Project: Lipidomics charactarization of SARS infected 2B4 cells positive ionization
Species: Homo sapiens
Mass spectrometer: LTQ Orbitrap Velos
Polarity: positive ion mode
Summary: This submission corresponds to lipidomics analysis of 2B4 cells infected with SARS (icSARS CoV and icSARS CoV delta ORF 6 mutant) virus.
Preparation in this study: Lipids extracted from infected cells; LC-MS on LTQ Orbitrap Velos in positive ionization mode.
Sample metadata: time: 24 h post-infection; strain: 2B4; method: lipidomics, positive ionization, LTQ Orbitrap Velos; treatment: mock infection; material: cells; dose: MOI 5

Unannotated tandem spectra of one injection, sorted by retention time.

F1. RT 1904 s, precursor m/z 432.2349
- major, >25%: 312.326, 376.213, 415.207
- moderate, 5-25%: 311.354, 313.332, 320.882, 322.937, 343.987, 375.155, 396.187, 397.281, 413.492, 414.325
- minor, <5%: 209.018, 222.185, 235.289, 289.286, 295.124, 299.315, 303.013, 307.235, 318.999, 320.225, 321.885, 326.324, 334.176, 341.214, 342.097, 343.086, 358.297, 359.365, 361.305, 372.397, 386.469, 390.314, 416.185

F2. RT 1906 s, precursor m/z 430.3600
- major, >25%: 300.249, 311.253, 356.349, 357.193
- moderate, 5-25%: 244.057, 299.328, 301.134, 318.864, 320.885, 341.983, 412.355, 413.197
- minor, <5%: 171.100, 208.835, 243.056, 245.054, 271.260, 289.197, 298.234, 312.293, 328.315, 340.974, 343.004, 354.180, 366.374, 374.224, 375.205, 394.337

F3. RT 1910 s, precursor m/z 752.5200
- major, >25%: 184.019
- moderate, 5-25%: 496.395, 497.395, 498.359, 734.551
- minor, <5%: 185.015, 375.319, 392.323, 479.370, 480.350, 524.470, 611.621, 654.703, 679.505, 693.513, 717.458, 735.472

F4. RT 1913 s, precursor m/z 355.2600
- major, >25%: 266.975, 299.156
- moderate, 5-25%: 187.138, 227.077, 243.155, 267.997, 283.152, 285.052, 337.212
- minor, <5%: 167.165, 215.144, 225.217, 229.112, 255.195, 269.139, 271.232, 281.159, 286.081, 297.239, 313.321, 319.300, 320.360, 327.318, 339.145, 340.245

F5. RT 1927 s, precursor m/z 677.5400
- major, >25%: 184.072, 185.075
- moderate, 5-25%: 186.076
- minor, <5%: 124.999

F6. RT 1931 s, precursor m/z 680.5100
- major, >25%: 184.072, 185.075
- moderate, 5-25%: 186.076
- minor, <5%: 262.251

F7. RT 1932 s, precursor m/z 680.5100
- major, >25%: 184.030, 184.997
- moderate, 5-25%: 186.010, 624.412
- minor, <5%: 262.282, 469.382, 500.558, 518.654, 568.435, 623.399, 662.494, 663.473

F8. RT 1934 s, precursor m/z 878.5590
- major, >25%: 183.979, 860.645
- moderate, 5-25%: 536.503, 550.415, 568.414
- minor, <5%: 554.494, 679.748, 693.605, 819.579, 861.629, 878.555

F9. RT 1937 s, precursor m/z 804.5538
- major, >25%: 605.590
- moderate, 5-25%: 184.018, 619.594
- minor, <5%: 606.237, 786.636

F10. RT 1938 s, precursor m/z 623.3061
- major, >25%: 567.351
- moderate, 5-25%: 267.223, 322.005, 511.295, 606.307
- minor, <5%: 183.985, 566.533, 568.022, 604.740, 605.658

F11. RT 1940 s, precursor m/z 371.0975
- major, >25%: 285.007
- moderate, 5-25%: 91.057, 233.151, 266.997, 268.977, 299.059, 315.191, 328.079, 355.067
- minor, <5%: 95.085, 103.005, 109.100, 129.053, 139.948, 149.043, 156.193, 165.089, 177.089, 267.138, 281.048, 305.855, 314.184, 315.111, 325.251, 325.324, 327.070, 329.080, 353.315, 355.221

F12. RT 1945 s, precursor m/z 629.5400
- major, >25%: 341.294, 342.292
- moderate, 5-25%: 271.215, 289.232, 343.281, 345.275, 573.528, 611.534
- minor, <5%: 131.023, 145.048, 159.089, 161.056, 163.101, 171.063, 173.081, 175.101, 177.181, 187.086, 189.103, 201.119, 203.154, 204.144, 205.156, 215.123, 261.197, 267.227, 269.193, 270.195, 327.268, 339.300, 344.233, 361.279, 395.299, 555.552, 610.583, 612.439

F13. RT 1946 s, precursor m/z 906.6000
- major, >25%: 646.647, 888.492, 889.468
- moderate, 5-25%: 183.997, 307.263, 363.357, 456.202, 504.346, 518.397, 554.523, 591.272, 616.749, 628.574, 640.564, 648.394, 664.441, 694.411, 707.657, 747.556, 748.593, 765.541, 786.554, 791.612, 819.847, 821.621, 832.578, 846.798, 856.917, 859.119, 860.398, 865.827, 870.115, 870.878, 872.969, 892.078, 898.071

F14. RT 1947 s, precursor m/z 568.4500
- major, >25%: 298.269
- moderate, 5-25%: 297.112, 512.303, 550.435
- minor, <5%: 299.291, 316.281, 511.274, 522.442, 551.509

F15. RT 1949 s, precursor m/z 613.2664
- major, >25%: 239.192, 596.187
- moderate, 5-25%: 339.985
- minor, <5%: 221.233, 557.435, 594.524

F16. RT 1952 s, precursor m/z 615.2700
- major, >25%: 239.174, 598.268
- moderate, 5-25%: 240.183, 241.198, 341.988, 597.350
- minor, <5%: 327.249, 328.288, 339.957, 341.075

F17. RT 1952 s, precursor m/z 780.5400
- major, >25%: 184.072
- moderate, 5-25%: 185.075, 186.076, 530.355, 547.363, 548.366
- minor, <5%: 122.070, 124.999, 233.188, 408.290, 529.352, 780.549

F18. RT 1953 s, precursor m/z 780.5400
- major, >25%: 183.989, 547.356
- moderate, 5-25%: 184.997, 185.995, 529.353, 548.365, 639.496
- minor, <5%: 481.236, 530.423, 593.523, 762.620, 763.474

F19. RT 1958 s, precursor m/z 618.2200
- major, >25%: 341.269, 561.421, 562.372, 599.565, 600.431, 601.271
- moderate, 5-25%: 239.214, 240.189, 241.237, 242.231, 259.277, 265.204, 277.346, 278.228, 279.188, 280.198, 281.197, 283.252, 291.294, 308.211, 333.308, 339.304, 342.358, 343.185, 347.291, 475.520, 477.404, 543.526, 544.501, 558.537, 573.433, 574.409, 581.685, 582.478, 583.376, 609.218

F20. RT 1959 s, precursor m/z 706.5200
- major, >25%: 184.002
- moderate, 5-25%: 184.986, 186.000, 339.961, 349.314, 524.077, 552.169, 566.190, 580.241, 594.245, 608.251, 622.257, 650.372
- minor, <5%: 331.305, 468.130, 482.078, 496.116, 510.112, 538.155, 636.278, 688.548

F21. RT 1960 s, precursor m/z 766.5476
- major, >25%: 183.998, 625.538, 748.532, 749.503
- moderate, 5-25%: 377.290, 403.241, 406.183, 668.616, 679.463, 706.480, 766.557
- minor, <5%: 185.040, 341.290, 364.287, 375.294, 390.280, 392.344, 467.361, 482.350, 495.498, 524.479, 526.311, 579.560, 580.536, 581.671, 583.478, 607.610, 623.388, 626.641, 629.627, 636.527, 661.521, 705.506, 707.412, 723.505, 730.569

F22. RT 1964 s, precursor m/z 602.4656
- major, >25%: 546.351, 570.515
- moderate, 5-25%: 265.197, 313.277, 314.306, 319.192, 341.299, 342.356, 345.328, 346.302, 476.387, 515.391, 567.574, 584.461, 585.476, 593.861
- minor, <5%: 221.066, 263.254, 264.254, 266.164, 271.284, 289.346, 298.340, 320.126, 420.364, 459.360, 475.355, 527.579, 528.431, 529.413, 545.392, 547.420, 555.282, 556.537, 566.570, 571.724

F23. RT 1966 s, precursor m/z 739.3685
- major, >25%: 184.072
- moderate, 5-25%: 155.009, 185.076, 211.035
- minor, <5%: 95.085, 98.984, 104.106, 109.100, 121.100, 124.999, 135.116, 136.999, 149.130, 265.251, 401.242

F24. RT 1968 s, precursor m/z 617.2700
- major, >25%: 599.591, 600.266
- moderate, 5-25%: 239.197, 240.217, 241.194, 341.329, 342.191, 342.998
- minor, <5%: 242.298, 243.223, 279.191, 344.016, 470.450, 557.506, 558.486, 561.381, 573.454, 598.391, 608.000

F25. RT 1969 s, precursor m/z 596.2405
- major, >25%: 239.189, 339.995
- moderate, 5-25%: 227.227, 311.333, 539.339, 540.355, 578.401, 579.456
- minor, <5%: 137.126, 151.173, 165.119, 184.094, 221.274, 298.293, 312.306, 327.247, 337.216, 341.024, 342.176, 461.496, 536.832, 550.467, 577.584, 587.148

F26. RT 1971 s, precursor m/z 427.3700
- major, >25%: 185.104, 269.165, 297.153, 315.231
- moderate, 5-25%: 203.070, 287.181
- minor, <5%: 111.028, 128.997, 341.220, 371.221, 409.339

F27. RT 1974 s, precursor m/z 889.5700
- major, >25%: 505.279, 629.591
- moderate, 5-25%: 282.979, 607.693, 627.634, 628.566, 871.558
- minor, <5%: 284.072, 284.990, 287.004, 342.374, 343.287, 345.284, 407.333, 456.962, 506.340, 514.550, 537.313, 565.366, 583.423, 601.348, 604.573, 606.527, 668.424, 690.781, 704.717, 705.777, 758.625, 759.600, 788.898, 802.550, 811.825, 833.640, 854.612, 860.567, 872.568

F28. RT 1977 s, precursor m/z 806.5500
- major, >25%: 184.014, 607.599
- moderate, 5-25%: 185.006, 185.996, 605.561, 606.594, 621.593, 788.645
- minor, <5%: 480.313, 496.356, 535.625, 619.682, 620.702, 652.653, 665.653, 719.603, 747.625, 789.664

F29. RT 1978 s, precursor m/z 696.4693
- major, >25%: 262.250
- moderate, 5-25%: 184.072, 250.251, 280.261, 516.473, 584.315
- minor, <5%: 95.085, 121.100, 135.115, 185.075, 186.076, 264.266, 272.256, 471.187, 472.192, 504.469, 518.488, 528.253, 534.485, 583.312, 640.378

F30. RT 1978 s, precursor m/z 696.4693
- major, >25%: 516.484, 534.506, 640.406
- moderate, 5-25%: 262.214, 504.477, 518.501, 679.488
- minor, <5%: 183.986, 245.176, 272.220, 517.328, 584.357, 639.457, 678.540
